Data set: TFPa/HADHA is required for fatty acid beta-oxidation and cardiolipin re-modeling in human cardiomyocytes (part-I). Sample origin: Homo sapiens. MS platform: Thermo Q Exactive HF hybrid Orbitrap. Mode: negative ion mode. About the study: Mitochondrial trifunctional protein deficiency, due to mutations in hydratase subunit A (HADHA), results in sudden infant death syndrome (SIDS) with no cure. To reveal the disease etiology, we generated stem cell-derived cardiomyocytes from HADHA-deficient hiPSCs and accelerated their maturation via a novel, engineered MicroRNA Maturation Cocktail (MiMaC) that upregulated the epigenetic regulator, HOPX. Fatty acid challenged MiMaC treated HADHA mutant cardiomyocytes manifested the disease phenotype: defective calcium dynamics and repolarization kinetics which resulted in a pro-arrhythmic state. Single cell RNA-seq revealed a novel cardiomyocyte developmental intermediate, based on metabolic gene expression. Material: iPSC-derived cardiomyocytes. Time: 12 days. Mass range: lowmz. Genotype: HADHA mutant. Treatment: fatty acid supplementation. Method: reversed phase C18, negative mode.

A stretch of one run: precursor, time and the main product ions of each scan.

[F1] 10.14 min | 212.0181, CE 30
mz,intensity
148.112,100
146.096,46
141.000,32
92.049,28
156.012,22
136.043,20

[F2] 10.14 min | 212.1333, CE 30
mz,intensity
148.112,100
146.097,44
141.000,34
92.049,30
136.043,24
156.012,22

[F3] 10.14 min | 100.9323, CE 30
mz,intensity
100.932,100
99.925,55

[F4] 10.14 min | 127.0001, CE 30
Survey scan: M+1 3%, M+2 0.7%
mz,intensity
116.868,100

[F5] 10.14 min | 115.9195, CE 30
mz,intensity
115.920,100
99.924,22
89.013,9

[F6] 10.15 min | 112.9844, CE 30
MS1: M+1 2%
mz,intensity
101.488,100

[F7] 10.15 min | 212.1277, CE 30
mz,intensity
148.112,100
146.096,44
141.000,29
92.049,29
156.012,24
136.043,20
212.124,10
134.027,6

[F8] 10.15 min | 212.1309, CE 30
mz,intensity
148.112,100
146.097,44
141.000,30
92.049,25
136.043,24
156.011,18
134.027,5

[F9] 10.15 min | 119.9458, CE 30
mz,intensity
119.945,100
83.158,73

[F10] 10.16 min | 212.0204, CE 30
mz,intensity
148.112,100
146.096,47
141.000,34
92.049,26
156.012,20
136.043,19
134.027,5

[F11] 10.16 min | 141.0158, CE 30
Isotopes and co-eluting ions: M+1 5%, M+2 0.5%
mz,intensity
76.331,100
87.138,88

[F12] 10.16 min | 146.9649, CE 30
mz,intensity
94.046,100
97.981,95
143.838,94

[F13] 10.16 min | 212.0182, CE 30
mz,intensity
148.112,100
146.097,48
92.049,31
141.000,29
136.043,23
156.011,21
134.027,6
212.016,6

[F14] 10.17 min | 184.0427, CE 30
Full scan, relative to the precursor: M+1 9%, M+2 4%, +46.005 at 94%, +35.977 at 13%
mz,intensity
184.043,100
166.032,13
76.969,6
94.979,3
182.027,2
113.925,1
164.016,1

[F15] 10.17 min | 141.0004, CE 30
mz,intensity
95.664,100
104.780,99
84.711,97

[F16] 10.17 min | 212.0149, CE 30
mz,intensity
148.112,100
146.096,40
141.000,30
92.049,27
156.011,20
136.043,19
212.013,7
134.027,5

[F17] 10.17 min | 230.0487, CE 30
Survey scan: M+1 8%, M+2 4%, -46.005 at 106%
mz,intensity
184.043,100
216.610,49
216.590,35
125.132,23
73.680,23
91.773,22
99.630,22

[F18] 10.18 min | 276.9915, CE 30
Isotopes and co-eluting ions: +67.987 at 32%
mz,intensity
127.000,100
112.984,63
127.036,7
141.016,7
220.753,7
208.919,4
102.955,4

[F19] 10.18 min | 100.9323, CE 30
mz,intensity
100.932,100
99.925,56
100.952,1

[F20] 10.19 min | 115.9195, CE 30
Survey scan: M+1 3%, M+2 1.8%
mz,intensity
115.920,100
99.925,24
89.013,22
89.008,4

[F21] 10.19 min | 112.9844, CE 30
mz,intensity
98.892,100
72.826,85

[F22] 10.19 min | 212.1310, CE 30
mz,intensity
148.112,100
146.096,46
92.049,28
141.001,24
136.043,23
156.011,21

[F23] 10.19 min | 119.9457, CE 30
mz,intensity
119.946,100
85.010,87

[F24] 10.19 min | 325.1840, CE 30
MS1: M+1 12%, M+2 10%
mz,intensity
325.185,100
92.927,2
183.012,2
220.760,1

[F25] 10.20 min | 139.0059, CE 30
mz,intensity
96.959,100
139.006,29
103.373,5
100.824,5
117.963,4

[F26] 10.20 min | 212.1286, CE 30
mz,intensity
148.112,100
146.096,46
141.001,30
92.049,25
156.012,21
136.043,20
134.027,6

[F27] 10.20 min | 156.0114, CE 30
mz,intensity
156.012,100
92.049,41
88.002,5
79.980,1
118.028,1

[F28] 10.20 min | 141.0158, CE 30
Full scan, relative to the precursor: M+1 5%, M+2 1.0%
mz,intensity
139.230,100
79.662,93
79.565,87
75.480,87

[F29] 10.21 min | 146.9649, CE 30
mz,intensity
91.382,100

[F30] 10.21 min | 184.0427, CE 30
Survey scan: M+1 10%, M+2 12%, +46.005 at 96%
mz,intensity
184.043,100
166.032,13
76.969,5
94.979,3
182.027,2
164.017,1
78.984,1
157.052,1
157.039,1
116.034,1

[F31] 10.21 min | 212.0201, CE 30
mz,intensity
148.112,100
146.097,44
141.000,31
92.049,28
136.043,21
156.012,20

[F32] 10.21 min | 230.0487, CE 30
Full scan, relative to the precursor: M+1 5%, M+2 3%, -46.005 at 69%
mz,intensity
184.042,100
215.551,68
215.575,48
102.157,24

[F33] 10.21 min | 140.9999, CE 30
mz,intensity
124.962,100
82.506,86
91.780,80
93.661,78

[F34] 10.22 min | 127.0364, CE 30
mz,intensity
90.222,100
107.111,82

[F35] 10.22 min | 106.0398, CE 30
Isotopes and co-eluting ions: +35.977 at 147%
mz,intensity
106.040,100
72.917,4

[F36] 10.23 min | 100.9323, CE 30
mz,intensity
100.932,100
99.925,75
100.953,1

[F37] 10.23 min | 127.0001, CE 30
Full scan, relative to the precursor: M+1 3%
mz,intensity
70.650,100
87.492,92

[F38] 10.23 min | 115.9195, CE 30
mz,intensity
115.920,100
89.013,39
99.925,14
90.078,7
83.029,6

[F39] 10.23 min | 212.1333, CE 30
mz,intensity
148.112,100
146.097,46
141.000,33
92.049,28
136.043,21
156.011,19
212.136,9
134.027,6

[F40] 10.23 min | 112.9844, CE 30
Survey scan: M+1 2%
mz,intensity
79.538,100
100.159,99
71.741,97
71.736,96
90.669,96
87.192,94

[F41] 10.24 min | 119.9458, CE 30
mz,intensity
105.074,100

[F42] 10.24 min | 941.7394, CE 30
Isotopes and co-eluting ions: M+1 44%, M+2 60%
mz,intensity
220.760,100
747.570,84
290.096,67
612.463,66
449.092,61
251.074,57

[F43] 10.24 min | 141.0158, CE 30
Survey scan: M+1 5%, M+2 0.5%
mz,intensity
89.804,100
120.397,93
115.608,89
82.320,84
124.957,84

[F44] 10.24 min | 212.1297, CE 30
mz,intensity
148.112,100
146.097,47
141.001,29
92.049,28
136.043,24
156.011,18
134.027,5

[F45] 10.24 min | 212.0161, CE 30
mz,intensity
148.112,100
146.096,46
141.001,31
92.049,28
136.043,23
156.011,20

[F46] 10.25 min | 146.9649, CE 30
mz,intensity
70.016,100
120.925,99
106.916,93
122.015,85
99.928,79
84.876,79
121.072,78

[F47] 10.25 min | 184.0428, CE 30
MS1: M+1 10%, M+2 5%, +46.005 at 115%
mz,intensity
184.043,100
166.032,14
76.969,6
94.979,3
182.027,3
164.017,1
116.035,1
148.022,1
157.051,1

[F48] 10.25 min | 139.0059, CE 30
mz,intensity
96.959,100
139.006,27

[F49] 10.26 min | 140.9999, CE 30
mz,intensity
81.428,100
126.958,89
80.742,88
74.484,88
123.553,86
83.594,73
79.391,73

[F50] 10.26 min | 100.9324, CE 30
mz,intensity
100.932,100
99.925,64

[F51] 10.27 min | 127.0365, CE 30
mz,intensity
103.147,100
110.576,95
100.724,82
117.261,80
